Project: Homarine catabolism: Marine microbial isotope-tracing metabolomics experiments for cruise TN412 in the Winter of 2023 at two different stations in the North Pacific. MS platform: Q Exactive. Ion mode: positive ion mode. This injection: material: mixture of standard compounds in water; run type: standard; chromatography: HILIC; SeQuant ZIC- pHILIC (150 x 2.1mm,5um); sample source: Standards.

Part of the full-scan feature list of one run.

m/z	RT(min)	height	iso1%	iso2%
244.067	9.31	2.7e4	-	-
141.113	9.31	2.1e4	-	-
110.060	9.33	2.6e4	-	-
123.117	9.34	3.2e4	-	-
117.066	9.34	2.3e4	-	-
85.077	9.36	2.7e4	-	-
302.051	9.38	8.6e4	-	-
342.064	9.38	5.7e4	-	-
166.050	9.38	3.2e4	-	-
390.018	9.38	2.7e4	-	-
170.027	9.38	2.1e4	-	-
202.000	9.39	4.0e4	-	-
101.060	9.39	2.8e4	-	-
132.102	9.39	2.8e4	-	-
73.532	9.39	2.1e4	-	-
195.123	9.39	2.1e4	-	-
351.125	9.41	1.0e5	-	-
243.026	9.41	7.1e4	-	-
373.095	9.41	5.5e4	-	-
323.019	9.41	4.5e4	-	-
205.031	9.41	4.3e4	-	-
127.112	9.41	2.5e4	-	-
196.081	9.41	2.3e4	-	-
279.068	9.42	9.2e4	-	-
373.107	9.42	7.2e4	-	-
221.044	9.42	7.2e4	-	-
243.101	9.42	6.5e4	-	-
184.002	9.42	5.1e4	-	-
455.167	9.42	4.5e4	-	-
141.037	9.42	4.5e4	-	-
177.994	9.42	2.5e4	-	-
111.117	9.42	2.4e4	-	-
185.096	9.44	1.1e5	-	-
219.048	9.44	3.7e4	-	-
465.169	9.44	2.4e4	-	-
123.007	9.45	2.5e4	-	-
154.086	9.45	2.1e4	-	-
95.019	9.47	2.6e4	-	-
236.113	9.47	2.3e4	-	-
355.055	9.47	2.2e4	-	-
